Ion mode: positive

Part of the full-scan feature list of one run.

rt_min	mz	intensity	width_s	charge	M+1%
2.07	295.126	1.6e4	3	-	-
2.07	495.259	6.6e3	2	2	54
2.07	572.767	3.4e3	2	-	-
2.07	295.130	1.6e4	2	-	-
2.07	386.555	4.7e3	2	3	62
2.07	395.905	4.0e3	2	3	56
2.08	360.200	8.2e3	2	3	65
2.08	635.323	7.6e3	2	1	30
2.08	202.013	4.6e3	122	-	-
2.08	329.159	3.4e3	2	-	-
2.08	679.289	7.8e3	2	1	31
2.08	340.149	7.6e3	3	-	-
2.08	118.122	5.7e3	21	-	-
2.08	337.138	4.0e3	2	2	30
2.08	390.188	3.8e3	2	-	-
2.09	403.715	4.7e3	2	2	47
2.10	387.670	5.0e3	2	-	-
2.10	433.228	3.6e3	2	-	-
2.10	383.027	3.8e3	2	-	-
2.10	442.787	3.2e3	3	2	61
2.11	475.756	3.9e3	2	-	-
2.11	439.182	3.8e3	2	-	-
2.11	295.859	3.5e3	2	-	-
2.11	220.117	1.8e4	2	-	-
2.11	272.933	6.0e3	13	-	-
2.12	376.172	4.1e3	2	-	-
2.12	352.148	8.1e3	2	-	-
2.12	659.330	6.1e3	2	1	34
2.12	449.209	3.4e3	2	-	-
2.13	147.035	3.3e3	18	-	-
2.13	331.194	3.6e3	3	1	27
2.13	253.072	3.4e3	2	-	-
2.13	189.121	3.3e3	3	-	-
2.14	578.304	6.8e3	2	-	-
2.14	430.268	5.5e3	2	-	-
2.14	414.694	3.4e3	2	-	-
2.15	300.689	1.1e4	3	2	38
2.15	409.171	8.5e3	2	2	41
2.15	803.413	8.1e3	2	1	39
2.15	413.203	7.8e3	1	2	47
2.15	425.679	6.2e3	2	2	38
2.15	425.191	4.8e3	3	-	-
2.15	461.251	3.9e3	2	1	29
2.15	201.122	1.3e4	2	1	9
2.15	450.263	8.1e3	2	2	47
2.15	402.209	7.0e3	2	2	43
2.16	120.080	2.6e4	2	1	9
2.16	223.109	2.2e4	2	1	12
2.16	595.301	3.3e3	2	2	62
2.16	397.203	3.2e3	2	3	52
2.17	291.077	6.9e3	3	-	-
2.17	567.160	3.4e3	3	-	-
2.18	595.133	2.0e4	2	1	25
2.18	309.042	1.5e4	2	1	12
2.18	211.101	1.5e4	2	-	-
2.18	307.042	1.4e4	2	-	-
2.18	563.153	1.3e4	2	1	26
2.18	233.084	8.4e3	2	-	-
2.18	277.103	8.0e3	3	-	-
2.18	406.234	5.7e3	2	3	70
2.18	343.019	5.3e3	2	-	-
2.18	243.133	4.4e3	2	-	-
2.18	276.106	2.5e4	3	-	-
2.18	421.529	5.3e3	3	3	89
2.18	259.130	5.1e3	2	-	-
2.18	160.071	5.0e3	2	-	-
2.18	319.038	4.3e3	3	-	-
2.19	612.818	8.3e3	2	2	66
2.19	302.413	6.7e3	2	-	-
2.19	490.786	5.8e3	2	2	52
2.19	302.664	4.7e3	2	-	-
2.19	306.914	4.6e3	2	-	-
2.19	316.400	4.1e3	1	-	-
2.19	302.926	3.5e3	24	-	-
2.19	370.233	3.3e3	2	2	50
2.19	343.127	6.1e3	2	-	-
2.19	543.621	5.5e3	2	3	68
2.19	520.281	3.8e3	3	3	85
2.20	201.044	1.4e4	2	-	-
2.20	98.536	6.4e3	2	-	-
2.20	207.110	5.1e3	2	-	-
2.20	107.542	3.3e3	2	-	-
2.21	159.968	4.3e3	30	-	-
2.21	460.717	3.5e3	2	2	46
2.21	432.704	1.7e4	2	-	-
2.21	329.060	6.7e3	2	-	-
2.21	272.933	5.8e3	2	-	-
2.21	482.702	5.4e3	2	-	-
2.21	301.454	5.0e3	2	3	41
2.21	433.563	4.6e3	2	-	-
2.21	646.322	3.7e3	2	2	64
2.21	403.555	3.6e3	3	3	83
2.21	451.678	3.5e3	2	2	52
2.21	203.034	3.3e3	27	-	-
2.22	267.139	2.2e4	2	1	16
2.22	297.168	1.5e4	2	2	33
2.22	433.199	7.1e3	2	-	-
2.22	334.160	6.7e3	3	1	26
2.22	449.246	6.2e3	2	3	74
2.22	289.122	4.1e3	2	-	-
